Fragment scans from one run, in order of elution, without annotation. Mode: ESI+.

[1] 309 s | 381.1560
mz;int %
118.0649;5
201.0654;9
219.0763;6
220.0836;9
224.1067;7
251.1183;8
253.0604;5
269.1284;10
270.0878;7
293.1280;4
295.0578;7
296.0668;8
311.0772;4
312.0854;100
313.0893;26
321.1229;8
336.1335;5
364.1286;7

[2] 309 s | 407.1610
mz;int %
105.0336;68
118.0651;12
132.0807;75
133.0847;9
135.0443;83
136.0480;9
146.0598;100
147.0642;11
148.0758;9
160.0759;32
164.0706;19
176.0703;73
177.0744;8
184.0755;16
187.0611;8
188.0706;33
278.1168;12
288.1028;16
290.1177;10
294.1135;10
306.1126;17
307.1420;10

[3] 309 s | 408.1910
mz;int %
105.0335;69
106.0371;16
115.0536;7
117.0701;7
118.0650;22
119.0682;10
120.0806;8
130.0645;10
132.0811;56
133.0855;9
135.0440;100
136.0490;12
144.0785;7
146.0598;74
147.0632;29
148.0717;8
158.0591;7
164.0700;17
165.0722;7
176.0721;13
187.0629;24
188.0714;16

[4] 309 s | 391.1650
mz;int %
105.0344;1
135.0455;3
290.1176;1
307.1437;2
331.1355;1
332.1301;1
333.1197;1
333.1367;1
349.1544;11
350.1566;3
351.1338;1
351.1629;1
351.1729;1
353.1046;1
375.1355;1
391.1649;100

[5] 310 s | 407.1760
mz;int %
102.0346;11
105.0335;35
110.0205;11
111.0203;11
132.0806;20
135.0436;52
146.0601;32
160.0755;73
176.0708;66
184.0763;20
188.0710;43
218.0822;83
219.0847;10
288.1019;17
294.1127;17
306.1137;69
307.1161;15
336.1239;13
347.1391;29
349.1564;28
365.1506;100
366.1544;25

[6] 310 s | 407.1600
mz;int %
105.0333;63
106.0375;8
118.0652;11
132.0802;62
133.0838;8
135.0439;60
146.0598;100
147.0624;11
148.0750;7
160.0756;29
164.0705;21
172.0759;6
174.0548;6
176.0706;59
177.0741;8
184.0750;19
188.0702;30
278.1188;7
288.1027;11
290.1174;6
294.1128;9
306.1132;17

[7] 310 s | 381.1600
mz;int %
104.0497;46
105.0327;60
116.0504;38
117.0581;45
118.0639;100
119.0727;82
120.0796;79
131.0493;27
132.0802;25
139.0379;25
140.0454;58
145.0522;33
146.0609;45
148.0762;28
151.0126;41
169.0738;39
212.0579;68
213.0652;28
214.0731;61
238.0594;60
239.0670;35
240.0789;31

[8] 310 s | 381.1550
mz;int %
118.0653;1
201.0659;1
220.0849;1
269.1298;16
270.1332;4
275.1114;1
290.1012;2
308.1378;1
312.0861;9
313.0921;12
314.0959;2
321.1257;2
336.1341;1
338.1505;1
349.1670;7
350.1601;1
353.1609;3
363.1450;4
364.1298;15
365.1310;3
365.1410;1
381.1558;100

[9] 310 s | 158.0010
mz;int %
105.0710;6
106.0454;8
106.9892;100
115.0580;6
116.9804;6
117.0560;8
118.0087;8
118.0412;6
119.0646;6
120.0197;16
120.0262;6
121.0992;6
128.0607;11
129.0703;10
130.0660;51
131.0833;9
132.0779;6
138.0347;24
141.0650;8
142.0787;7
144.0426;6
145.0966;10

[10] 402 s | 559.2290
mz;int %
102.0344;36
110.0208;24
111.0218;34
125.0616;22
213.0938;20
263.1468;23
265.1629;18
275.1463;24
277.1251;19
279.1413;24
291.1414;61
293.1570;48
294.1611;21
303.1414;40
309.1530;55
321.1520;100
322.1563;30
323.1647;18
333.1524;35
339.1625;36
351.1618;29
439.1808;17

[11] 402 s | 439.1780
mz;int %
291.1353;1
293.1548;2
305.1570;1
321.1519;6
322.1567;2
323.1679;5
383.2229;1
393.2072;5
395.1844;2
397.1663;3
398.1753;1
399.1482;1
407.2247;1
409.1701;1
411.1861;4
411.2186;6
421.1692;3
422.1722;1
423.1830;7
424.1857;1
425.2379;6
439.1788;100

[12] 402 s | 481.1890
mz;int %
263.1447;24
291.1420;94
303.1422;100
305.1561;39
307.1365;33
321.1497;82
323.1694;32
333.1525;87
334.1543;34
335.1644;27
353.1065;27
363.1608;27
379.1585;29
394.1789;24
409.1648;36
410.1723;32
421.1678;90
423.1856;63
439.1796;80
440.1836;36
441.1948;85
481.1886;84

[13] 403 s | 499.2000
mz;int %
121.0652;42
123.0445;75
125.0607;67
209.1325;26
225.0929;32
225.1293;29
227.1070;32
235.1489;30
247.1491;28
251.1438;29
263.1444;26
275.1446;43
277.1237;31
277.1609;35
291.1403;37
293.1541;57
303.1414;44
305.1543;48
309.1510;27
321.1505;100
323.1643;58
381.1730;40

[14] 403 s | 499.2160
mz;int %
102.0337;39
111.0204;40
121.0652;100
123.0441;55
171.1165;47
181.1014;47
197.0965;53
199.1115;43
207.1178;45
209.0958;34
221.1325;41
223.1130;36
232.1256;40
233.1328;45
234.1389;35
235.1122;35
235.1482;44
247.1493;55
251.1439;36
260.1206;42
261.1274;47
275.1428;46

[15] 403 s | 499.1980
mz;int %
121.0646;1
123.0441;1
317.1387;3
321.1492;2
323.1653;1
353.1388;1
365.1744;3
393.1715;1
411.1811;3
412.1838;1
421.1664;2
423.1807;1
439.1763;9
440.1801;3
441.1899;4
453.1922;3
454.1942;1
457.1865;14
458.1907;8
459.1939;2
481.1859;2
499.1983;100

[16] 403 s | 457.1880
mz;int %
113.0595;23
121.0649;46
123.0450;21
171.1165;31
197.0953;23
199.1117;26
213.1263;32
215.1062;22
217.1209;23
227.1072;94
229.1212;38
241.1217;30
243.1038;24
251.1073;32
251.1401;27
265.1615;29
279.1369;22
293.1532;72
297.1121;24
321.1494;100
339.1579;34
411.1808;27

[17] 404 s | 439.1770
mz;int %
173.0974;55
193.1007;100
197.0966;55
207.1196;94
221.1332;80
225.0938;56
232.1253;55
233.1341;71
234.1404;51
235.1138;57
235.1449;58
236.1200;63
237.1262;62
247.1110;52
249.1288;64
250.1366;57
251.1439;72
260.1225;55
261.1268;77
263.1071;56
275.1422;56
279.1397;68

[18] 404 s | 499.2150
mz;int %
121.0646;5
123.0443;7
303.1375;5
317.1385;11
321.1485;15
353.1393;5
365.1758;18
381.1706;7
393.1705;10
399.1432;7
411.1804;19
412.1829;7
421.1653;15
439.1758;63
440.1793;18
441.1856;8
453.1916;26
454.1946;7
457.1866;100
458.1898;64
459.1933;13
481.1864;12

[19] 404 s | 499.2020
mz;int %
121.0648;36
123.0443;57
275.1429;20
293.1545;28
303.1382;33
317.1402;17
319.1331;16
321.1496;85
322.1533;22
339.1601;16
365.1766;35
375.1595;20
381.1710;54
393.1704;34
397.1661;27
411.1812;31
421.1651;37
439.1769;69
440.1800;22
457.1871;100
458.1905;45
499.1972;19

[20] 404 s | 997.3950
mz;int %
123.0440;5
317.1402;4
321.1501;8
365.1760;9
381.1712;5
393.1712;5
411.1825;8
421.1666;7
439.1772;22
440.1802;7
453.1926;8
457.1882;31
458.1914;10
499.1993;100
500.2023;34
501.2055;8

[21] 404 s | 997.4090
mz;int %
121.0654;25
123.0451;36
293.1571;19
303.1406;21
317.1402;17
321.1503;59
322.1552;14
365.1773;35
375.1610;13
381.1728;40
393.1720;26
397.1678;22
411.1832;26
421.1684;30
427.1772;12
439.1784;73
440.1823;21
453.1935;15
457.1888;100
458.1923;31
499.2010;52
500.2035;19

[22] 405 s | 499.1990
mz;int %
121.0639;36
123.0432;60
275.1405;20
293.1517;26
303.1359;35
317.1367;17
321.1467;83
322.1492;19
339.1566;18
365.1724;34
375.1573;18
381.1670;47
382.1693;16
393.1673;29
397.1624;26
411.1776;29
421.1614;31
439.1721;65
440.1747;22
457.1827;100
458.1866;42
499.1937;20

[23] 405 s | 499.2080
mz;int %
121.0638;72
123.0432;100
171.1156;20
197.0939;28
199.1108;21
225.0897;25
225.1263;19
227.1051;24
247.1462;27
251.1046;19
251.1415;24
260.1184;18
261.1252;25
265.1562;18
275.1411;54
279.1342;22
291.1356;33
293.1514;55
303.1359;37
321.1463;94
322.1504;30
381.1670;59

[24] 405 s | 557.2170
mz;int %
175.0389;55
221.1320;67
233.1324;63
235.1109;51
235.1472;44
245.1327;53
247.1479;51
248.1192;53
249.1268;93
251.1071;45
261.1273;97
263.1419;77
273.1271;63
275.1419;44
276.1142;49
277.1219;97
279.1381;54
289.1213;58
291.1379;100
303.1373;45
307.1325;49
319.1332;85

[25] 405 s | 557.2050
mz;int %
319.1340;1
377.1409;3
391.1536;2
419.1502;6
420.1530;1
437.1614;7
438.1644;2
479.1720;25
480.1753;8
481.1826;3
497.1827;6
498.1856;2
515.1929;2
539.1935;32
540.1970;12
541.2011;3
557.2047;100

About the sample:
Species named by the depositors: Fungi
MS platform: Xevo G2-S QTof
Preparation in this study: Fungal cultures grown on solid medium, extracted with 100% ethyl acetate, cleaned by C18 solid phase extraction; reverse phase C18 LC-MS on Xevo G2-S QTof, positive electrospray.
Method: Xevo G2-S QTof, reverse phase C18, ESI positive
Material: fungal culture extract
Extract: ethyl acetate (100%), C18 solid phase extraction
Medium: solid medium
Dataset: Fungi from Brazilian Amazon
